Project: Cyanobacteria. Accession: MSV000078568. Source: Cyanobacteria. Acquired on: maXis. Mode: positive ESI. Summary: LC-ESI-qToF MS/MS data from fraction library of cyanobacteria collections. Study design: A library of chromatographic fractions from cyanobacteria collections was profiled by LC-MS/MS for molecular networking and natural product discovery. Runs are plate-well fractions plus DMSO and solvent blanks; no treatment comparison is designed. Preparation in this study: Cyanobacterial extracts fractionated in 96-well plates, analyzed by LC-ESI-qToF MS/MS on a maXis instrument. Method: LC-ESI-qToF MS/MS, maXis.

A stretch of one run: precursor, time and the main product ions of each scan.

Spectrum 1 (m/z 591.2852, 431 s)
m/z | abundance
117.067 | 46
175.069 | 41
178.999 | 39
184.105 | 43
197.126 | 49
202.142 | 44
235.089 | 40
243.132 | 44
243.928 | 43
254.154 | 47
280.209 | 41
281.113 | 48
303.149 | 40
312.258 | 41
315.195 | 39
317.134 | 40
323.224 | 39
334.267 | 100
336.224 | 43
339.124 | 42
360.160 | 63
363.158 | 46
398.140 | 81
403.212 | 43
419.875 | 64
427.112 | 49
442.108 | 46
482.142 | 44
491.306 | 64
507.120 | 46
509.345 | 49
515.296 | 51
525.284 | 42
557.302 | 47
560.417 | 57
589.435 | 42

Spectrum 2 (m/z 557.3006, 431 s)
m/z | abundance
129.077 | 64
133.099 | 100
136.087 | 82
182.133 | 70
223.066 | 64
230.106 | 75
230.919 | 64
238.048 | 77
247.118 | 77
262.942 | 62
263.146 | 87
266.098 | 70
270.162 | 73
278.137 | 82
284.194 | 62
288.922 | 86
302.218 | 68
334.285 | 80
356.183 | 86
391.705 | 89
422.862 | 62
445.281 | 66
455.244 | 71
509.260 | 79
513.089 | 73
514.181 | 84
516.255 | 71
520.305 | 75
524.345 | 62
534.544 | 89
539.359 | 66
554.089 | 50
555.337 | 100

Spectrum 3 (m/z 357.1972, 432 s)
m/z | abundance
105.071 | 5
109.105 | 5
120.095 | 9
122.097 | 6
133.102 | 5
148.079 | 7
149.138 | 5
163.073 | 6
175.074 | 5
193.003 | 5
194.197 | 6
204.136 | 7
206.118 | 6
218.154 | 6
220.929 | 11
222.190 | 7
225.158 | 5
240.099 | 7
249.184 | 5
270.166 | 5
272.185 | 7
277.179 | 5
279.135 | 6
280.196 | 6
286.174 | 6
297.023 | 6
317.163 | 6
322.713 | 5
323.306 | 7
324.195 | 5
328.203 | 6
328.263 | 100
328.823 | 5
329.130 | 6
355.225 | 5
355.330 | 5

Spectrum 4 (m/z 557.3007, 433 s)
m/z | abundance
67.025 | 10
105.069 | 8
123.157 | 10
145.058 | 14
158.964 | 9
185.108 | 9
193.114 | 9
201.085 | 9
236.050 | 10
247.134 | 8
272.139 | 10
296.125 | 8
298.166 | 7
305.198 | 8
312.191 | 8
316.189 | 10
319.108 | 8
347.234 | 40
347.299 | 8
347.739 | 18
363.248 | 10
363.749 | 12
376.180 | 8
379.261 | 100
379.762 | 72
380.266 | 26
380.761 | 18
398.236 | 8
415.197 | 9
451.236 | 8
469.284 | 9
471.192 | 8
510.181 | 9
513.256 | 8
554.388 | 8
554.852 | 9

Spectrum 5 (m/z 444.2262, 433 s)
m/z | abundance
105.002 | 21
109.991 | 25
135.012 | 21
163.004 | 18
173.023 | 21
176.158 | 27
179.180 | 21
182.026 | 20
186.046 | 20
204.055 | 30
213.082 | 18
219.180 | 18
227.082 | 17
233.078 | 21
234.003 | 19
237.152 | 18
259.048 | 34
268.154 | 20
269.178 | 18
279.172 | 20
297.170 | 30
308.164 | 25
366.211 | 100
367.210 | 24
368.223 | 38
380.225 | 20
384.225 | 34
385.219 | 33
394.183 | 21
394.211 | 18
398.232 | 53
399.235 | 22
410.242 | 25
416.246 | 61
419.700 | 19
441.277 | 22

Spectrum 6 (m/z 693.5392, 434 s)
m/z | abundance
143.085 | 2
146.074 | 2
148.078 | 2
164.134 | 2
166.083 | 2
172.119 | 2
208.063 | 2
214.124 | 2
242.922 | 2
302.111 | 2
322.223 | 2
328.261 | 5
334.271 | 27
334.355 | 2
335.278 | 5
336.295 | 2
338.208 | 3
341.205 | 2
352.836 | 2
379.258 | 2
379.779 | 2
380.427 | 2
382.271 | 100
382.372 | 2
383.272 | 19
383.337 | 2
383.430 | 2
384.277 | 5
385.287 | 2
445.260 | 2
486.158 | 2
490.226 | 2
512.337 | 2
545.273 | 2
613.307 | 2
690.432 | 2

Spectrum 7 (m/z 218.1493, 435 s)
m/z | abundance
104.057 | 11
105.069 | 65
119.020 | 13
119.042 | 12
122.095 | 16
133.994 | 13
148.076 | 17
149.077 | 16
151.007 | 12
158.034 | 13
159.016 | 16
161.033 | 15
167.039 | 22
175.032 | 13
183.123 | 14
184.111 | 100
193.116 | 68
199.769 | 13
200.123 | 28
202.023 | 13
203.199 | 13
204.117 | 14
205.122 | 13
209.129 | 74
218.152 | 61

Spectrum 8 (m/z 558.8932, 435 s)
m/z | abundance
184.110 | 3
193.112 | 2
200.128 | 1
209.129 | 2
347.235 | 12
347.739 | 6
348.241 | 2
363.248 | 20
363.752 | 11
364.257 | 6
364.760 | 1
366.212 | 1
379.263 | 100
379.764 | 53
379.866 | 1
380.266 | 14
380.765 | 3
381.264 | 2
381.754 | 1
384.231 | 2
398.241 | 2
416.247 | 2
417.273 | 1
557.312 | 2

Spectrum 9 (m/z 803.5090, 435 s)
m/z | abundance
297.167 | 1
366.214 | 2
367.217 | 1
382.271 | 16
383.274 | 1
398.237 | 12
399.235 | 3
416.248 | 5
417.251 | 1
418.239 | 1
434.252 | 1
444.243 | 100
445.246 | 28
446.249 | 6
447.250 | 2
448.234 | 2

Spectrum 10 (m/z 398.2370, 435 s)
m/z | abundance
105.068 | 65
127.059 | 70
135.077 | 59
149.004 | 68
206.163 | 81
209.051 | 100
213.158 | 63
229.051 | 63
247.196 | 56
251.177 | 67
277.222 | 83
294.165 | 63
321.252 | 60
322.182 | 51
343.068 | 68
379.217 | 81
384.190 | 56
394.902 | 62
396.383 | 57
396.672 | 83

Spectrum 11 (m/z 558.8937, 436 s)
m/z | abundance
122.099 | 1
184.108 | 2
193.114 | 2
209.127 | 3
272.221 | 1
310.159 | 1
347.237 | 14
347.737 | 8
348.244 | 3
348.744 | 3
349.750 | 1
356.439 | 1
356.747 | 1
363.249 | 22
363.752 | 11
364.257 | 3
365.245 | 1
365.755 | 1
366.210 | 3
379.071 | 1
379.151 | 1
379.263 | 100
379.325 | 1
379.765 | 72
380.266 | 20
380.768 | 4
381.265 | 4
382.266 | 1
383.788 | 1
398.235 | 2
416.247 | 1
557.314 | 1

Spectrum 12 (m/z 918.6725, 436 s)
m/z | abundance
363.757 | 1
378.777 | 1
379.263 | 100
379.765 | 45
380.267 | 13
380.766 | 4
381.258 | 1
381.766 | 1
383.267 | 1
540.942 | 1
557.087 | 1
558.904 | 25
559.407 | 26
559.531 | 1
559.908 | 8
560.414 | 3
560.902 | 1
561.391 | 2
561.911 | 1
596.310 | 2
738.544 | 4
739.045 | 4
739.552 | 2

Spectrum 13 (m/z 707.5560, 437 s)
m/z | abundance
348.289 | 71
349.292 | 14
350.293 | 2
362.271 | 2
362.773 | 1
382.276 | 100
382.915 | 2
383.277 | 48
384.279 | 7

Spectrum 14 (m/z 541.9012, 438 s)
m/z | abundance
157.090 | 6
158.092 | 6
200.124 | 9
245.151 | 7
295.109 | 6
330.245 | 12
330.754 | 6
331.250 | 6
345.277 | 6
346.260 | 30
346.759 | 23
347.244 | 13
347.284 | 7
347.756 | 7
348.260 | 9
348.287 | 11
348.350 | 7
349.245 | 8
362.270 | 100
362.771 | 49
363.256 | 16
363.754 | 7
364.258 | 8
364.767 | 6
365.421 | 7
366.207 | 6
376.880 | 8
379.264 | 60
379.765 | 26
380.260 | 6
380.768 | 8
384.285 | 7
398.254 | 7
428.258 | 6
489.980 | 7
538.570 | 6

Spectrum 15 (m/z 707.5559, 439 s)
m/z | abundance
348.288 | 37
349.290 | 9
362.274 | 1
382.273 | 100
383.276 | 30
384.278 | 5

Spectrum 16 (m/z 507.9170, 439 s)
m/z | abundance
192.138 | 2
294.230 | 2
313.253 | 25
313.755 | 15
314.263 | 4
314.757 | 5
315.253 | 4
316.263 | 3
322.251 | 2
329.266 | 16
329.708 | 2
329.767 | 15
330.267 | 4
330.777 | 4
331.277 | 2
331.767 | 2
344.152 | 2
344.182 | 2
344.806 | 2
345.231 | 2
345.278 | 100
345.421 | 2
345.683 | 2
345.780 | 68
346.280 | 18
346.784 | 4
347.275 | 3
347.774 | 2
348.288 | 2
350.236 | 3
350.779 | 2
370.224 | 2
382.264 | 3
440.401 | 2
467.375 | 2
504.786 | 2

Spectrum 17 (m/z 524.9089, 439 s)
m/z | abundance
184.113 | 6
203.068 | 6
209.140 | 7
225.145 | 7
249.146 | 7
313.252 | 14
313.756 | 7
319.150 | 6
329.144 | 9
329.266 | 14
329.771 | 6
330.246 | 13
330.749 | 9
332.758 | 7
345.278 | 42
345.777 | 30
346.258 | 32
346.755 | 12
347.257 | 6
347.763 | 6
349.308 | 8
350.752 | 6
353.404 | 6
362.271 | 100
362.771 | 81
363.075 | 8
363.273 | 16
364.259 | 9
364.768 | 6
366.769 | 6
382.269 | 6
401.240 | 7
410.256 | 6
444.244 | 9
522.253 | 13
523.260 | 8

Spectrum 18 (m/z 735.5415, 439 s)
m/z | abundance
255.145 | 1
294.295 | 2
299.211 | 1
324.667 | 1
340.239 | 2
345.287 | 2
347.204 | 2
348.285 | 9
349.290 | 4
350.233 | 2
362.790 | 2
364.252 | 2
367.452 | 2
378.229 | 2
382.267 | 19
392.239 | 2
393.242 | 1
395.309 | 1
398.485 | 2
407.206 | 1
408.134 | 1
409.132 | 1
410.059 | 1
410.257 | 100
411.260 | 25
412.264 | 8
413.267 | 3
414.240 | 3
423.205 | 1
428.205 | 1
428.267 | 8
429.275 | 1
451.283 | 2
682.319 | 1
732.293 | 2
733.436 | 2

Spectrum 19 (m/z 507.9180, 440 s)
m/z | abundance
156.140 | 3
160.117 | 3
235.206 | 3
313.251 | 22
313.752 | 6
314.263 | 10
314.765 | 4
315.760 | 4
322.283 | 3
324.251 | 4
329.264 | 24
329.768 | 14
330.272 | 4
330.778 | 3
331.238 | 3
331.706 | 4
331.764 | 4
333.760 | 3
334.758 | 3
335.275 | 3
337.253 | 5
345.277 | 100
345.416 | 4
345.780 | 58
345.902 | 3
346.281 | 12
346.779 | 10
347.273 | 9
347.771 | 3
349.771 | 4
350.283 | 5
364.255 | 3
382.284 | 3
410.258 | 4
410.333 | 3
448.234 | 3

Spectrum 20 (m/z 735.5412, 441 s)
m/z | abundance
93.065 | 3
131.086 | 3
176.092 | 2
179.108 | 2
279.200 | 3
282.151 | 3
323.081 | 3
337.739 | 3
345.281 | 3
348.288 | 18
349.290 | 5
350.250 | 4
351.192 | 3
351.219 | 3
378.234 | 5
382.273 | 12
383.274 | 3
383.308 | 3
393.234 | 3
406.256 | 3
408.291 | 3
410.087 | 2
410.257 | 100
411.261 | 37
412.271 | 6
413.225 | 3
414.188 | 4
414.788 | 3
417.020 | 3
426.281 | 3
428.271 | 7
429.264 | 4
433.271 | 3
458.268 | 3
500.307 | 3
721.831 | 3

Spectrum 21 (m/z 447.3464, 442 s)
m/z | abundance
146.048 | 12
198.999 | 9
207.110 | 9
241.095 | 10
265.109 | 10
316.266 | 10
326.302 | 10
348.287 | 100
348.330 | 18
349.292 | 44
350.297 | 8
352.896 | 9
367.205 | 14
382.271 | 26
383.282 | 12
393.306 | 8
394.199 | 10
395.318 | 9
404.240 | 9
408.276 | 10
409.157 | 8
410.257 | 8
429.390 | 8
444.247 | 13
444.337 | 10
445.237 | 16

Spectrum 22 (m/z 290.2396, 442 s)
m/z | abundance
105.075 | 73
110.100 | 45
113.026 | 70
114.930 | 58
142.120 | 94
143.996 | 45
158.114 | 48
159.114 | 54
164.183 | 43
184.172 | 49
187.082 | 43
189.159 | 50
190.141 | 55
193.020 | 43
198.180 | 42
201.040 | 58
220.939 | 49
273.174 | 51
288.305 | 100

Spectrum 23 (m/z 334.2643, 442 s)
m/z | abundance
115.039 | 67
121.061 | 69
135.119 | 55
146.985 | 69
157.095 | 80
159.087 | 53
189.061 | 56
189.151 | 55
197.022 | 67
200.096 | 64
213.236 | 64
291.247 | 100
300.180 | 78
300.239 | 86
316.258 | 78
332.225 | 67
332.317 | 98

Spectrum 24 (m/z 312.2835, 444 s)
m/z | abundance
105.076 | 12
109.101 | 8
127.115 | 7
152.115 | 6
153.126 | 8
170.153 | 13
176.071 | 9
185.173 | 7
188.071 | 8
189.061 | 6
196.079 | 8
210.184 | 6
212.211 | 7
222.154 | 6
232.098 | 5
232.901 | 7
234.188 | 9
267.128 | 8
269.250 | 7
280.263 | 100
281.266 | 17
282.273 | 5

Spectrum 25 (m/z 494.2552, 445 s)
m/z | abundance
95.121 | 34
133.088 | 32
149.053 | 42
167.000 | 38
167.095 | 34
168.085 | 39
172.090 | 37
184.172 | 47
189.053 | 35
221.073 | 34
231.134 | 43
241.104 | 36
242.987 | 38
253.039 | 33
261.179 | 62
278.206 | 100
288.924 | 92
289.924 | 32
348.278 | 35
355.199 | 42
358.282 | 40
368.820 | 37
369.723 | 42
382.269 | 37
382.300 | 36
384.143 | 34
397.886 | 34
425.342 | 43
428.267 | 34
436.804 | 34
448.045 | 41
451.274 | 33
457.166 | 44
466.231 | 33
469.271 | 42
491.986 | 35

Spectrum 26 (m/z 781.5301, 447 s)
m/z | abundance
148.013 | 8
158.967 | 7
167.106 | 8
185.082 | 13
235.094 | 7
267.161 | 16
267.751 | 9
277.083 | 11
291.048 | 7
314.020 | 7
322.164 | 8
326.173 | 7
330.212 | 8
338.238 | 8
343.169 | 7
348.294 | 9
349.112 | 7
361.258 | 8
382.272 | 100
383.280 | 26
393.138 | 7
420.896 | 9
422.263 | 92
423.275 | 48
424.899 | 11
425.318 | 7
445.245 | 7
460.220 | 11
460.266 | 7
460.307 | 8
482.852 | 10
493.012 | 8
535.305 | 7
574.104 | 7
695.770 | 8
751.610 | 8

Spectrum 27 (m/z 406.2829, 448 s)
m/z | abundance
105.073 | 42
149.128 | 48
166.002 | 43
183.069 | 53
189.026 | 49
205.056 | 43
206.149 | 53
225.191 | 42
239.170 | 44
263.078 | 43
264.204 | 90
276.190 | 43
278.114 | 44
285.189 | 43
287.132 | 48
287.172 | 52
291.162 | 48
292.907 | 66
296.687 | 58
307.224 | 100
308.164 | 44
308.688 | 47
311.967 | 43
314.694 | 54
328.265 | 73
332.686 | 43
340.173 | 52
355.860 | 42
369.149 | 51
373.173 | 63
373.718 | 45
389.196 | 45
391.832 | 42
396.788 | 42
404.256 | 58
404.316 | 76

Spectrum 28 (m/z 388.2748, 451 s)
m/z | abundance
105.072 | 5
122.067 | 4
130.974 | 5
151.100 | 7
175.078 | 5
194.018 | 5
209.091 | 5
223.035 | 6
225.088 | 6
233.174 | 5
237.126 | 6
255.172 | 6
265.166 | 9
274.203 | 7
282.120 | 5
283.110 | 5
288.186 | 9
288.208 | 10
290.163 | 6
290.204 | 5
312.197 | 5
321.178 | 8
338.152 | 5
344.203 | 5
356.188 | 6
356.222 | 5
358.275 | 10
360.277 | 7
367.051 | 5
370.275 | 6
371.000 | 5
371.322 | 5
382.283 | 7
385.291 | 10
386.293 | 10
388.279 | 100

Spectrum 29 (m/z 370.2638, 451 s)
m/z | abundance
109.109 | 67
121.069 | 73
122.098 | 68
136.082 | 74
138.091 | 79
138.126 | 58
160.092 | 56
179.027 | 59
179.064 | 62
191.104 | 61
203.167 | 86
229.131 | 71
231.124 | 70
247.214 | 59
259.085 | 76
301.169 | 100
302.168 | 64
308.127 | 68
314.042 | 59
319.274 | 58
320.017 | 70
328.158 | 56
336.189 | 71
344.299 | 74
347.920 | 62
349.135 | 59
353.246 | 56
354.275 | 59

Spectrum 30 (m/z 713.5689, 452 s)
m/z | abundance
105.070 | 7
143.068 | 7
189.161 | 7
190.123 | 7
194.121 | 9
207.021 | 9
233.171 | 7
255.052 | 7
275.194 | 10
279.229 | 9
317.196 | 7
323.190 | 7
331.184 | 7
334.272 | 7
334.309 | 8
348.285 | 100
349.289 | 63
350.291 | 16
354.699 | 8
361.138 | 7
361.300 | 7
382.269 | 49
383.270 | 63
384.274 | 39
385.280 | 11
386.301 | 11
388.281 | 69
389.281 | 20
397.194 | 10
461.245 | 7
470.287 | 8
563.211 | 7
674.690 | 9
703.815 | 9
710.416 | 7
711.430 | 8

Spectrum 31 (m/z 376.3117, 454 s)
m/z | abundance
123.119 | 29
131.052 | 31
156.133 | 32
161.051 | 48
163.146 | 31
175.150 | 43
182.023 | 37
193.116 | 29
215.202 | 34
224.197 | 34
229.084 | 45
232.170 | 29
234.858 | 32
239.743 | 34
266.134 | 32
279.195 | 43
292.164 | 28
293.104 | 27
298.344 | 30
305.207 | 34
309.171 | 60
311.257 | 80
315.191 | 47
328.249 | 30
335.151 | 29
337.209 | 34
338.193 | 37
340.059 | 31
342.281 | 89
342.360 | 36
343.296 | 55
346.260 | 33
357.058 | 36
366.949 | 34
374.242 | 100
374.298 | 29

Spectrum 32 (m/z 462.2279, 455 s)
m/z | abundance
91.058 | 7
145.065 | 7
155.028 | 22
157.028 | 9
180.996 | 8
186.033 | 7
187.115 | 7
206.128 | 11
216.076 | 8
223.149 | 7
227.195 | 9
229.075 | 7
250.083 | 7
267.132 | 7
276.818 | 7
278.206 | 9
284.178 | 7
291.264 | 8
293.169 | 8
317.177 | 7
332.108 | 9
333.206 | 9
348.204 | 7
348.283 | 7
350.294 | 7
392.325 | 8
397.328 | 7
414.314 | 8
416.206 | 11
418.172 | 8
420.785 | 8
423.132 | 8
426.237 | 8
437.141 | 8
460.222 | 100
460.278 | 17

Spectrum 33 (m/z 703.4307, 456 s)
m/z | abundance
348.287 | 35
349.290 | 3
381.810 | 1
382.272 | 100
383.274 | 16
384.101 | 1

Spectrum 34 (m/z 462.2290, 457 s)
m/z | abundance
155.032 | 17
184.089 | 17
190.067 | 15
204.017 | 21
206.116 | 16
208.117 | 13
220.192 | 15
232.990 | 14
246.971 | 16
250.944 | 17
261.109 | 18
270.316 | 14
278.213 | 26
279.194 | 14
282.071 | 19
293.177 | 14
301.792 | 18
310.172 | 14
317.287 | 15
327.720 | 14
330.019 | 17
348.293 | 15
351.197 | 18
355.180 | 15
361.111 | 18
373.163 | 15
383.184 | 15
393.361 | 15
401.324 | 16
435.287 | 15
444.270 | 14
455.541 | 14
459.211 | 14
459.333 | 18
460.223 | 100
460.274 | 29

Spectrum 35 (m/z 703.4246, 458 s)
m/z | abundance
348.286 | 41
349.289 | 7
382.272 | 100
382.452 | 1
383.275 | 11
383.956 | 1

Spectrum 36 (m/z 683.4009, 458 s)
m/z | abundance
121.102 | 3
175.085 | 4
184.091 | 3
189.112 | 3
195.096 | 3
205.167 | 3
207.093 | 3
234.222 | 3
294.158 | 3
294.274 | 5
313.176 | 4
328.318 | 3
337.279 | 4
348.286 | 40
349.289 | 6
349.747 | 4
351.219 | 4
352.055 | 3
355.281 | 100
356.285 | 48
356.345 | 3
356.849 | 3
358.297 | 3
360.288 | 7
382.280 | 6
406.251 | 4
410.148 | 3
435.230 | 3
507.258 | 3
514.352 | 4
579.384 | 3
589.247 | 3
615.413 | 3
623.296 | 3
624.263 | 3
665.301 | 3

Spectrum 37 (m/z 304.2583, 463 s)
m/z | abundance
52.082 | 20
101.056 | 20
105.069 | 91
106.073 | 22
122.097 | 100
123.096 | 21
129.100 | 20
133.063 | 21
149.133 | 17
156.131 | 17
161.134 | 17
183.177 | 22
184.872 | 22
189.072 | 18
196.882 | 21
229.051 | 20
245.116 | 20
261.099 | 23
278.057 | 21
284.302 | 19
302.183 | 19

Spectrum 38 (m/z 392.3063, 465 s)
m/z | abundance
105.071 | 8
136.077 | 9
138.052 | 9
151.093 | 9
153.101 | 8
154.089 | 13
159.090 | 14
164.103 | 14
165.107 | 8
166.103 | 8
169.807 | 8
178.119 | 12
192.141 | 16
206.113 | 9
209.154 | 13
220.165 | 33
221.174 | 100
222.176 | 32
236.159 | 44
238.180 | 22
239.185 | 9
250.176 | 64
251.180 | 11
262.175 | 15
279.196 | 11
290.205 | 9
316.260 | 21
317.256 | 10
318.272 | 8
321.168 | 10
351.307 | 9
362.227 | 8
372.067 | 9
374.300 | 53
375.306 | 21
376.310 | 11

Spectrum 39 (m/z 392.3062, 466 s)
m/z | abundance
52.012 | 8
95.034 | 12
109.016 | 7
122.057 | 15
149.026 | 8
150.090 | 20
154.085 | 8
163.113 | 8
164.106 | 22
175.108 | 8
178.118 | 22
192.136 | 22
209.156 | 8
220.167 | 28
221.174 | 100
222.176 | 26
235.157 | 8
235.191 | 9
236.160 | 27
238.182 | 12
250.179 | 30
251.175 | 8
262.177 | 60
263.171 | 13
276.191 | 10
290.205 | 14
301.063 | 7
304.224 | 7
340.771 | 8
347.317 | 10
362.212 | 8
362.302 | 8
374.305 | 75
374.464 | 7
375.311 | 9
376.297 | 9

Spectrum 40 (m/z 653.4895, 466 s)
m/z | abundance
113.980 | 3
143.087 | 2
171.112 | 3
235.135 | 3
261.150 | 2
267.076 | 2
273.088 | 2
275.210 | 2
279.070 | 2
291.162 | 2
294.272 | 2
319.296 | 2
325.270 | 2
326.312 | 6
328.336 | 3
332.148 | 2
334.272 | 3
337.232 | 7
338.244 | 100
339.248 | 31
340.251 | 2
341.178 | 4
347.200 | 7
348.202 | 7
348.286 | 17
349.291 | 3
379.278 | 3
429.212 | 2
440.213 | 3
477.194 | 2
492.246 | 3
575.283 | 3
578.253 | 3
594.288 | 3
635.289 | 3
636.279 | 3
